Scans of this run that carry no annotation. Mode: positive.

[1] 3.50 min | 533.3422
          peak_mz    norm. int. [%]
-----------------------------------
         527.8129                20
         527.3090                61
         525.3303                20
         524.8300                27
         221.1374                18
         210.1169                17
         177.1133                48
         144.0765                21
         133.0859                73
          89.0591               100

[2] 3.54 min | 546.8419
          peak_mz    norm. int. [%]
-----------------------------------
         265.1648                12
         243.1522                13
         221.1395                28
         210.1178                11
         199.1253                12
         177.1125                45
         166.0918                14
         144.0777                15
         133.0853               100
          89.0594                65

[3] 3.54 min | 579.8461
          peak_mz    norm. int. [%]
-----------------------------------
         579.8470               100
         571.8340                34
         571.3354                48
         569.3585                23
         568.8570                27
         188.1051                19
         177.1110                54
         144.0773                22
         133.0850                81
          89.0601                51

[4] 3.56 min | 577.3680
          peak_mz    norm. int. [%]
-----------------------------------
         577.3729                31
         571.8353                30
         571.3318                54
         569.3647                26
         568.8545                29
         232.1289                32
         177.1105                54
         144.0782                27
         133.0854               100
          89.0593                95

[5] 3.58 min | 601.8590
          peak_mz    norm. int. [%]
-----------------------------------
         601.8602               100
         599.8786                15
         599.3790                22
         594.3508                15
         593.8420                16
         593.3443                36
         591.3665                15
         177.1123                39
         133.0853                82
          89.0592                67

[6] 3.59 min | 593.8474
          peak_mz    norm. int. [%]
-----------------------------------
         590.8720                12
         276.1565                12
         243.1518                17
         221.1387                25
         210.1157                12
         199.1257                11
         177.1111                42
         144.0784                11
         133.0859                96
          89.0591               100

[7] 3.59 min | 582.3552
          peak_mz    norm. int. [%]
-----------------------------------
         579.8367                 8
         243.1516                14
         221.1391                40
         199.1276                26
         177.1116                61
         155.1003                26
         134.0871                 9
         133.0860               100
         124.0798                13
          89.0592                68

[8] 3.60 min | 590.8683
          peak_mz    norm. int. [%]
-----------------------------------
         590.8664                24
         265.1657                20
         243.1518                18
         221.1393                28
         199.1232                20
         188.1036                22
         177.1125                62
         133.0852               100
          89.0588                72
          87.0451                20

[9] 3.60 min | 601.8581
          peak_mz    norm. int. [%]
-----------------------------------
         601.8571                97
         599.8846                16
         599.3853                15
         593.3467                45
         590.8751                18
         221.1387                29
         177.1113                48
         144.0786                15
         133.0858               100
          89.0595                96

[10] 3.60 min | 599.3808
          peak_mz    norm. int. [%]
-----------------------------------
         599.3782                50
         593.3451                48
         591.3701                20
         221.1384                19
         210.1176                24
         177.1113                31
         166.0906                21
         144.0767                22
         133.0864                73
          89.0576               100

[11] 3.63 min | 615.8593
          peak_mz    norm. int. [%]
-----------------------------------
         613.3361                12
         254.1415                13
         243.1512                13
         227.9333                10
         221.1397                26
         210.1183                10
         188.1054                12
         177.1128                44
         133.0859                44
          89.0595               100

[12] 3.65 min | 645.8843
          peak_mz    norm. int. [%]
-----------------------------------
         645.8881               100
         643.9093                21
         643.4077                28
         637.8681                21
         637.3776                22
         635.3944                20
         634.8972                34
         177.1130                29
         133.0853                64
          89.0595                48

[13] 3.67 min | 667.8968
          peak_mz    norm. int. [%]
-----------------------------------
         667.9007               100
         665.9289                16
         665.4221                35
         659.8998                20
         659.3851                22
         657.4147                16
         177.1111                30
         166.0899                12
         133.0846                37
          89.0591                26

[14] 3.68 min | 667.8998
          peak_mz    norm. int. [%]
-----------------------------------
         667.8952               100
         665.9230                46
         665.4215                49
         659.8906                32
         659.3790                38
         657.4058                23
         656.9070                32
         177.1121                44
         133.0876                65
          89.0584                48

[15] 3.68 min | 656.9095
          peak_mz    norm. int. [%]
-----------------------------------
         656.9059                26
         243.1488                18
         232.1326                40
         221.1380                41
         210.1145                19
         188.1046                18
         166.0947                16
         133.0848               100
         131.0712                16
          89.0608                67

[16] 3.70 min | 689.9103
          peak_mz    norm. int. [%]
-----------------------------------
         689.9176               100
         687.9391                56
         687.4397                62
         678.9295                19
         238.1391                16
         221.1366                32
         177.1151                20
         133.0841                48
         125.9051                16
          89.0624                37

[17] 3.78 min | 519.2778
          peak_mz    norm. int. [%]
-----------------------------------
         519.2803               100
         516.2698                 4
         501.2664                 4
         484.6606                 3
         409.1974                 3
         298.1682                 4
         171.0822                 3
         163.1127                 4
         155.1105                 3
         115.0741                 4

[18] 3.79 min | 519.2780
          peak_mz    norm. int. [%]
-----------------------------------
         519.2756               100
         516.2613                 4
         232.1319                 4
         221.1381                 7
         209.0939                 3
         177.1134                 4
         166.0891                 6
         133.0848                13
         113.0608                 3
          89.0572                 7

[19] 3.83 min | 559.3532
          peak_mz    norm. int. [%]
-----------------------------------
         559.3546                23
         541.3204                17
         525.3451                 7
         523.3383                 6
         523.3035                 7
         347.2055                10
         216.1310                16
         215.1266               100
         125.0933                 7
          89.0591                15

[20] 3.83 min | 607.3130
          peak_mz    norm. int. [%]
-----------------------------------
         482.2289                12
         359.1830                14
         318.1502                12
         317.1514               100
         315.1339                24
         302.1626                20
         254.1406                16
         199.1218                12
         177.1123                13
         133.0841                12

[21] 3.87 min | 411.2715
          peak_mz    norm. int. [%]
-----------------------------------
         411.2733               100
         409.1990                11
         397.2349                10
         393.1446                11
         257.1207                 9
         203.1020                 9
         199.1352                 9
         171.0794                 8
         121.1008                10
         102.0653                10

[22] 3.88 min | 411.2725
          peak_mz    norm. int. [%]
-----------------------------------
         411.2744               100
         409.2474                15
         409.2120                 7
         394.2035                 7
         376.2301                 6
         310.1082                 7
         263.1025                 5
         173.1219                 6
         133.0907                 5
         119.0844                 5

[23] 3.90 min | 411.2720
          peak_mz    norm. int. [%]
-----------------------------------
         411.2696               100
         409.2569                13
         379.0801                14
         312.2067                 8
         244.7957                 8
         194.1238                 7
         162.0741                 8
         143.0027                 7
         107.0706                 8
          89.0589                 7

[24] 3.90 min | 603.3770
          peak_mz    norm. int. [%]
-----------------------------------
         601.3020                 9
         585.3413                18
         303.1875                18
         299.0385                 9
         259.1505                17
         216.1332                17
         215.1287               100
         197.1142                12
         133.0873                11
          89.0616                11

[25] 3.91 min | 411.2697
          peak_mz    norm. int. [%]
-----------------------------------
         411.2723               100
         409.2784                18
         386.0652                11
         314.1576                10
         245.2173                11
         231.1199                13
         229.0803                13
         213.1655                14
         199.1295                18
         119.0462                10

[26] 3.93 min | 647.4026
          peak_mz    norm. int. [%]
-----------------------------------
         647.4036                27
         645.3014                 8
         629.3763                10
         611.3588                 8
         303.1815                22
         259.1573                13
         216.1346                10
         215.1279               100
         177.1133                 9
         133.0846                14

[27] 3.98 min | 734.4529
          peak_mz    norm. int. [%]
-----------------------------------
         734.4607                97
         731.4899                 8
         717.4180                 8
         347.2100                 8
         303.1832                 9
         259.1549                17
         216.1315                 9
         215.1270               100
         155.0732                10
          87.0444                11

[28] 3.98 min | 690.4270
          peak_mz    norm. int. [%]
-----------------------------------
         690.4262               100
         673.4132                16
         655.3938                34
         391.2310                15
         304.1893                23
         260.1539                15
         259.1519                33
         216.1304                16
         215.1265                74
         125.0945                15

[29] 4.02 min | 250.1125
          peak_mz    norm. int. [%]
-----------------------------------
         250.1124               100
         227.0899                 4
         222.1295                 4
         204.0858                 4
         184.0512                 8
         183.0470                11
         182.0514                27
         165.1126                 4
         165.0219                12
         134.0453                16

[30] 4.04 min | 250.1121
          peak_mz    norm. int. [%]
-----------------------------------
         250.1125               100
         194.0508                11
         189.9933                 6
         182.0487                48
         175.1439                 5
         165.0262                 8
         154.9850                 4
         151.0724                 6
         124.1196                 4
         120.0865                 6

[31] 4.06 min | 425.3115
          peak_mz    norm. int. [%]
-----------------------------------
         423.2932                37
         409.1660                30
         388.2564                31
         381.2748                29
         215.1757                35
         185.1234                30
         184.0746                37
         176.1330                31
         143.0287                32
         117.0923               100

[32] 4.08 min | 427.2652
          peak_mz    norm. int. [%]
-----------------------------------
         427.2659               100
         425.7251                 7
         425.2796                 8
         425.2321                11
         215.1149                 7
         161.1343                 7
         149.1368                 7
         133.0854                 7
         121.0749                14
         117.0902                15

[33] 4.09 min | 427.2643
          peak_mz    norm. int. [%]
-----------------------------------
         427.2658               100
         425.7295                 7
         425.3027                 5
         425.2650                 7
         425.1976                 8
         257.1880                 5
         191.1513                 5
         175.1167                 6
         145.1051                 5
         128.0701                 7

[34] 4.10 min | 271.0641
          peak_mz    norm. int. [%]
-----------------------------------
         271.0616               100
         254.1268                 7
         228.0372                12
         208.0977                 8
         207.0869                 8
         167.0743                10
         163.0722                 9
         155.0790                 7
         151.0561                 9
          91.0522                 9

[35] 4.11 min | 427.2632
          peak_mz    norm. int. [%]
-----------------------------------
         427.2652               100
         425.3096                 6
         425.2500                 5
         425.2146                 8
         293.1839                 5
         269.1847                 5
         244.1968                 7
         175.1333                 8
         128.0682                 6
          95.0832                 6

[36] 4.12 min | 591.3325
          peak_mz    norm. int. [%]
-----------------------------------
         591.3329               100
         588.3135                21
         525.7738                17
         466.2382                17
         465.2171                23
         243.1532                21
         175.1271                16
         133.0845                18
         117.0684                19
          89.0594                36

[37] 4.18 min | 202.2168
          peak_mz    norm. int. [%]
-----------------------------------
         202.2144               100
         184.2055                 6
         143.0867                 6
         128.9536                 6
         100.0819                 7
          79.9901                 8

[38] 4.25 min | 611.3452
          peak_mz    norm. int. [%]
-----------------------------------
         611.3489                57
         593.3401                11
         293.1839                93
         277.1582                12
         275.1761                34
         180.1025                14
         168.1012               100
         150.0901                43
         126.0908                14
          89.0607                13

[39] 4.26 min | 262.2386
          peak_mz    norm. int. [%]
-----------------------------------
         262.2404               100
         247.0847                 6
         214.2233                10
         205.1322                 6
         181.1245                 6
         176.0334                 7
         155.0834                 6
         148.1069                11
         134.0104                 6
          95.0841                 7

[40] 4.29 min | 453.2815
          peak_mz    norm. int. [%]
-----------------------------------
         453.2820               100
         451.3010                 8
         451.2693                12
         421.0812                 5
         399.2918                 6
         393.2569                 6
         375.2456                 6
         335.0643                 5
         264.7973                 6
          87.0462                 6

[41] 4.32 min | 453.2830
          peak_mz    norm. int. [%]
-----------------------------------
         453.2831               100
         451.3061                 4
         451.2343                 6
         432.1664                 4
         429.4824                 4
         393.2552                 6
         351.2552                11
         336.1825                 3
         271.1437                 4
         120.0842                 3

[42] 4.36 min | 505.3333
          peak_mz    norm. int. [%]
-----------------------------------
         505.3364               100
         503.3501                 7
         391.6991                 8
         333.1571                 9
         235.1446                 8
         212.1518                 8
         181.1375                 7
         165.0744                 9
         145.1038                10
          95.0472                10

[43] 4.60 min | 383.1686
          peak_mz    norm. int. [%]
-----------------------------------
         383.1642               100
         381.1923                35
         381.1562                16
         367.2308                50
         347.2572                14
         323.1453                19
         321.1520                20
         145.1005                17
         121.0995                19
         121.0638                21

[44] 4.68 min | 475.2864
          peak_mz    norm. int. [%]
-----------------------------------
         475.2867               100
         473.3220                 7
         473.2257                 7
         472.3872                 8
         297.6784                 7
         207.0616                11
         157.0818                 7
         155.1098                 8
         147.1196                 9
         109.0960                 8

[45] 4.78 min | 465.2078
          peak_mz    norm. int. [%]
-----------------------------------
         463.2655                88
         463.2301               100
         447.3188                55
         444.7712                49
         406.1850                56
         381.0999                48
         226.1853                52
         199.1046                56
         145.0936                48
         121.0644                71

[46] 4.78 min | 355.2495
          peak_mz    norm. int. [%]
-----------------------------------
         339.1861                64
         318.2199                64
         303.2316               100
         287.1736                69
         284.2108                88
         229.1163                57
         151.0409                57
         146.1065                55
         145.0650                64
         117.0696                98

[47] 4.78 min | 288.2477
          peak_mz    norm. int. [%]
-----------------------------------
         269.1549                70
         267.1086                73
         187.1525                86
         161.1010               100
         151.1535                65
         148.0785                68
         147.1165                92
         145.0996                76
         134.0607                84
          88.0759                78

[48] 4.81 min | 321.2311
          peak_mz    norm. int. [%]
-----------------------------------
         314.2017                 9
         295.8911                 9
         264.2295                12
         261.1471                14
         173.1169                11
         172.1447                13
         171.1390               100
         133.0967                10
         128.0800                12
         123.1193                14

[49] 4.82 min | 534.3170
          peak_mz    norm. int. [%]
-----------------------------------
         534.3152                74
         531.2948                23
         364.3109                16
         363.3078                63
         362.3072               100
         304.2762                14
         303.2798                14
         259.1668                18
         258.0744                16
         159.1266                14

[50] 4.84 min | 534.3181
          peak_mz    norm. int. [%]
-----------------------------------
         534.3185               100
         532.3735                13
         532.3221                15
         531.3645                 8
         531.3305                11
         456.1231                 8
         363.3062                23
         362.3047                97
         142.1196                12
         142.0847                18

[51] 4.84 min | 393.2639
          peak_mz    norm. int. [%]
-----------------------------------
         393.2634               100
         391.2488                10
         391.1969                13
         375.1612                12
         355.2153                 9
         355.1858                18
         335.2172                11
         312.9392                10
         273.2160                 9
         241.1562                10

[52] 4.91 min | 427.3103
          peak_mz    norm. int. [%]
-----------------------------------
         411.1840                 5
         410.2767                 5
         409.2840                13
         303.2113                 3
         172.1406                 7
         171.1380               100
         157.1020                 4
         133.0865                 4
         119.0905                 3
          89.0588                 6

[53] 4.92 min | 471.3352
          peak_mz    norm. int. [%]
-----------------------------------
         469.1993                 5
         454.3060                 4
         453.3051                19
         172.1413                14
         171.1379               100
         133.0845                 4
          89.0599                 4

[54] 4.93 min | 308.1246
          peak_mz    norm. int. [%]
-----------------------------------
         308.1283               100
         291.2503                12
         274.0760                 6
         187.1053                 4
         167.1484                 6
         148.0929                 7
         141.0283                 5
         131.0836                 5
         119.0519                 5
         115.1010                 5

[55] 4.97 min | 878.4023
          peak_mz    norm. int. [%]
-----------------------------------
         733.2711                 3
         594.2691                13
         593.2661                24
         563.3459                 5
         411.3821                 4
         326.1226                 7
         310.1350                 3
         309.1288                20
         308.1256               100
         209.8363                 3

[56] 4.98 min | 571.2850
          peak_mz    norm. int. [%]
-----------------------------------
         288.1489                 5
         287.1462                16
         286.1437               100
         202.0591                 6
         201.0545                34
         173.0594                 2
         171.0466                 2
         143.0499                 3
         135.0446                 7

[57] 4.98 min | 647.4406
          peak_mz    norm. int. [%]
-----------------------------------
         647.4388                10
         645.4024                 2
         630.4128                 7
         629.4128                 6
         221.1393                 3
         172.1402                13
         171.1378               100
         171.1111                 4
         127.1097                 3
          89.0599                10

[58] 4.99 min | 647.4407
          peak_mz    norm. int. [%]
-----------------------------------
         647.4416                16
         630.4122                 4
         629.4113                15
         365.2529                 2
         363.2484                 2
         177.1093                 3
         172.1408                 8
         171.1377               100
         133.0855                 6
          89.0594                 3

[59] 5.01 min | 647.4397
          peak_mz    norm. int. [%]
-----------------------------------
         647.4313                22
         645.4225                 2
         630.4111                 7
         629.4135                18
         221.1413                 4
         177.1102                 3
         172.1424                12
         171.1367               100
         133.0861                 9
          89.0579                 3

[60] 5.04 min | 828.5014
          peak_mz    norm. int. [%]
-----------------------------------
         828.5016               100
         824.5541                12
         802.0819                10
         531.3539                 9
         355.2151                 9
         252.1092                10
         205.1101                 9
         179.0333                10
         124.0823                 9
         104.0516                 9

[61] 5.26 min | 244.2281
          peak_mz    norm. int. [%]
-----------------------------------
         244.2251               100
         226.2094                12
         203.2177                 9
         202.2147                46
         189.0984                 6
         184.2031                 6

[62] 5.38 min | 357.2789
          peak_mz    norm. int. [%]
-----------------------------------
         357.2750               100
         319.2251                25
         247.1693                16
         225.1613                14
         221.1488                17
         215.1816                16
         211.1427                11
         185.1293                11
         151.1452                12
         135.1137                26

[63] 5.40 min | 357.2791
          peak_mz    norm. int. [%]
-----------------------------------
         357.2820               100
         355.2956                13
         339.2662                16
         261.1825                13
         243.2160                18
         195.1404                21
          95.0828                20
          93.0700                16
          85.1049                13
          85.0650                17

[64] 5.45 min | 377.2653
          peak_mz    norm. int. [%]
-----------------------------------
         377.2655               100
         375.2579                10
         342.2097                11
         341.2172                19
         335.1584                10
         211.0924                 9
         206.9176                10
         166.0770                10
          97.0660                10
          86.0943                10

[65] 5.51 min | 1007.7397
          peak_mz    norm. int. [%]
-----------------------------------
        1007.7369               100
         861.6779                12
         845.6741                 4
         730.1484                 4
         683.3193                 4
         496.2501                 3
         371.1629                10
         357.1607                 5
         349.1795                13
         155.0617                 4

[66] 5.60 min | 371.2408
          peak_mz    norm. int. [%]
-----------------------------------
         371.2410               100
         369.2480                 1
         352.6877                 1
         279.7779                 2
         173.0602                 1
         161.0941                 2
         161.0775                 1
         160.0246                 1
         121.0643                 1
         109.1025                 2

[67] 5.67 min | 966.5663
          peak_mz    norm. int. [%]
-----------------------------------
         891.6194                 4
         872.6005                 4
         871.5873                16
         870.5770                44
         869.5845               100
         865.6212                 7
         541.7899                 4
         466.2943                 4
         325.2702                 4
         155.0689                 7

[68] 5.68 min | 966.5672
          peak_mz    norm. int. [%]
-----------------------------------
         886.5743                 4
         885.5441                 5
         872.6097                 6
         871.5826                10
         870.5814                34
         869.5841               100
         869.4952                 5
         865.6290                 9
         221.1363                 5
         155.0706                 8

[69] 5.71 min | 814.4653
          peak_mz    norm. int. [%]
-----------------------------------
         738.4982                24
         737.4985                30
         733.5476                13
         732.5463                27
         489.2855                23
         488.2735               100
         446.2344                11
         445.2309                58
         325.2761                12
         133.0845                14

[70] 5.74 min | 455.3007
          peak_mz    norm. int. [%]
-----------------------------------
         455.2987                56
         453.2234                12
         314.2775                16
         313.2748               100
         279.1241                 8
         257.2469                 8
         192.0908                 6
         137.0460                56
         135.1174                 8
         133.0920                 7

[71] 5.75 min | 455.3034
          peak_mz    norm. int. [%]
-----------------------------------
         455.3034               100
         453.2322                19
         339.1504                11
         314.2806                20
         313.2724                54
         279.1252                12
         155.0652                15
         137.0455                72
         133.0630                 9
         109.0999                12

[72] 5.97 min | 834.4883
          peak_mz    norm. int. [%]
-----------------------------------
         817.4601                 2
         759.5405                 3
         739.5172                 7
         738.5066                34
         737.5054               100
         733.5555                 4
         719.4880                 3
         439.2277                 2
         438.2990                 3

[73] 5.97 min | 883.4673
          peak_mz    norm. int. [%]
-----------------------------------
         883.4705               100
         804.5718                 7
         803.5651                 7
         784.5431                 6
         783.5419                23
         782.5289                50
         781.5316                11
         764.5215                 4
         763.5118                 7
          89.0593                 6

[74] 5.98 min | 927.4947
          peak_mz    norm. int. [%]
-----------------------------------
         927.4940               100
         925.4357                 4
         867.3930                 3
         847.6028                 8
         827.5618                12
         826.5620                40
         825.5596                 8
         808.5531                 6
         807.5416                10
         133.0860                 3

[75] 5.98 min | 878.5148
          peak_mz    norm. int. [%]
-----------------------------------
         803.5701                 4
         783.5312                 9
         782.5312                33
         781.5289               100
         778.5766                 3
         777.5883                 3
         763.5133                 3
         438.2967                 6
         177.1122                 2
         133.0839                 2

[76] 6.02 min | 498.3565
          peak_mz    norm. int. [%]
-----------------------------------
         498.3594               100
         437.2520                 6
         264.1382                 5
         223.1173                 7
         222.1128                28
         204.1017                10
         163.0783                 5
         145.0608                 7
         121.0992                 5
         117.0692                23

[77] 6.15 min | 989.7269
          peak_mz    norm. int. [%]
-----------------------------------
         989.7261               100
         987.6476                 3
         987.1288                 2
         898.6097                 2
         897.6143                 5
         844.6639                 3
         843.6682                 4
         503.3527                 1
         277.1922                 1
          87.0420                 1

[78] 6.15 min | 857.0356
          peak_mz    norm. int. [%]
-----------------------------------
         857.0397               100
         855.0599                33
         854.5675                41
         853.5836                24
         451.2274                14
         291.2311                20
         177.1114                44
         133.0874                47
          89.0597                22
          87.0463                16

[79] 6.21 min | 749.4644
          peak_mz    norm. int. [%]
-----------------------------------
         747.5239                17
         747.4752                40
         746.9728                48
         746.5284                34
         247.2058                10
         228.2037                19
         227.2004               100
         177.1123                10
         133.0860                23
          89.0594                22

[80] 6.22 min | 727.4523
          peak_mz    norm. int. [%]
-----------------------------------
         725.4608                44
         724.9587                51
         291.2306                 8
         265.1645                 7
         247.2075                 6
         228.2042                12
         227.2002               100
         177.1130                16
         133.0852                27
          89.0594                18

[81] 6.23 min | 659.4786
          peak_mz    norm. int. [%]
-----------------------------------
         659.4757                13
         656.4441                 3
         641.4482                 9
         291.2316                 3
         228.2037                13
         227.2004               100
         221.1391                 3
         177.1123                 5
         133.0855                12
          89.0593                10

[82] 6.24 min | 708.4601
          peak_mz    norm. int. [%]
-----------------------------------
         708.4599               100
         706.9342                 5
         706.4273                10
         705.9258                26
         705.4236                30
         507.2783                 4
         221.1386                 2
         177.1116                 3
         133.0854                 6
          89.0591                 3

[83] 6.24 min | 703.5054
          peak_mz    norm. int. [%]
-----------------------------------
         703.5028                18
         700.9709                 4
         700.4675                 4
         685.4722                 7
         291.2333                 3
         228.2040                14
         227.2010               100
         177.1126                 8
         133.0857                13
          89.0594                14

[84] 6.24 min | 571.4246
          peak_mz    norm. int. [%]
-----------------------------------
         571.4218                 7
         554.3978                 3
         553.3942                11
         229.2074                 2
         228.2027                11
         227.2006               100
         177.1112                 4
         133.0858                 7
         121.0634                 2
          89.0594                 9

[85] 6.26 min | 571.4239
          peak_mz    norm. int. [%]
-----------------------------------
         571.4260                 8
         554.3989                 4
         553.3951                14
         228.2039                15
         227.2007               100
         177.1114                 3
         133.0849                 5
          89.0597                 5

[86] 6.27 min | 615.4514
          peak_mz    norm. int. [%]
-----------------------------------
         615.4506                11
         598.4219                 3
         597.4216                12
         228.2044                14
         227.2007               100
         177.1100                 4
         133.0856                 7
          89.0596                 7

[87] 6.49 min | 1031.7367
          peak_mz    norm. int. [%]
-----------------------------------
        1031.7391               100
         971.7105                 1
         844.6776                 2
         843.6662                 2
         827.6821                 1
         826.6715                 1
         825.6605                 1
         696.6208                 1
         553.4159                 1
         155.0648                 1

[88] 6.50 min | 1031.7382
          peak_mz    norm. int. [%]
-----------------------------------
        1031.7384               100
        1029.5454                 1
         971.7307                 1
         844.6828                 1
         843.6688                 3
         828.6801                 1
         827.6656                 1
         826.6613                 1
         825.6547                 2
         553.4066                 1

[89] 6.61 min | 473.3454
          peak_mz    norm. int. [%]
-----------------------------------
         473.3456               100
         471.3341                 2
         419.2298                 1
         312.2911                 2
         222.1102                 2
         217.1895                 1
         145.0684                 2
         117.0700                 2
         108.0852                 2
          95.0858                 2

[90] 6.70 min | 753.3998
          peak_mz    norm. int. [%]
-----------------------------------
         753.4039               100
         751.5286                 7
         751.4205                39
         750.4726                11
         749.4588                10
         694.3788                 6
         693.3826                18
         633.3577                 6
         574.3355                 5
         573.3396                 5

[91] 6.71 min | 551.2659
          peak_mz    norm. int. [%]
-----------------------------------
         551.2642               100
         549.3333                15
         536.2371                 8
         523.2584                16
         493.2756                18
         436.2209                15
         435.2132                 9
         423.2470                 8
         231.2127                19
          89.0577                13

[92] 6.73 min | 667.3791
          peak_mz    norm. int. [%]
-----------------------------------
         665.3916               100
         664.4691                19
         608.3489                19
         607.3479                48
         605.3691                15
         547.3245                42
         545.3436                16
         487.3028                20
         427.2831                27
         133.0873                24

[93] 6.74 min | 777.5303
          peak_mz    norm. int. [%]
-----------------------------------
         777.5373               100
         775.4433                10
         774.9960                 7
         479.3456                10
         479.3083                 9
         315.1727                 8
         291.2342                11
         177.1095                10
         133.0860                11
         115.0747                 8

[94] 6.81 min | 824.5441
          peak_mz    norm. int. [%]
-----------------------------------
         824.5425               100
         822.5269                 2
         821.6135                 2
         821.5010                 3
         820.6003                 2
         820.4701                 1
         596.3301                 1
         595.3313                 4
         256.2372                 3
         255.2325                 3

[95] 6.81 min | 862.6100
          peak_mz    norm. int. [%]
-----------------------------------
         862.6129                45
         845.5833                 6
         526.3347                 3
         525.3420                 3
         256.2350                20
         255.2321               100
         177.1131                10
         175.0908                 3
         133.0854                 4
          89.0610                 9

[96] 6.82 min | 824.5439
          peak_mz    norm. int. [%]
-----------------------------------
         824.5446               100
         821.5066                 2
         820.5960                 2
         595.3234                 2
         256.2313                 4
         255.2348                 5
         133.0859                 3

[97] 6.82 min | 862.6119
          peak_mz    norm. int. [%]
-----------------------------------
         862.6048                39
         859.4923                 4
         845.5804                 5
         686.4229                 3
         299.2618                 3
         256.2346                21
         255.2331               100
         135.0882                 3
         133.0858                15
          89.0573                 9

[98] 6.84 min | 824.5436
          peak_mz    norm. int. [%]
-----------------------------------
         824.5413               100
         822.5231                 3
         821.5979                 2
         821.5277                 2
         820.5916                 3
         409.3093                 2
         256.2375                 4
         255.2320                 6
         133.0873                 3
          89.0582                 2

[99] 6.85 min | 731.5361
          peak_mz    norm. int. [%]
-----------------------------------
         731.5347                24
         714.5063                 3
         713.5042                 9
         671.4017                 2
         256.2354                18
         255.2317               100
         177.1122                 4
         133.0856                 6
          89.0583                 5

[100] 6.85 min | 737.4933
          peak_mz    norm. int. [%]
-----------------------------------
         737.4903                10
         735.4870               100

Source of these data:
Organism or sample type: Homo sapiens
MS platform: maXis impact HD
Preparation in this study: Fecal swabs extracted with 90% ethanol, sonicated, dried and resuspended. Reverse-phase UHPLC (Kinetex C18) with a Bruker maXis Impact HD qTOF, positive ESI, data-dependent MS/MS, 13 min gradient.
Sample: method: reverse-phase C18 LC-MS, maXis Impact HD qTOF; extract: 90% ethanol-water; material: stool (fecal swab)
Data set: American Gut Phase 1 - Metabolomics
Accession: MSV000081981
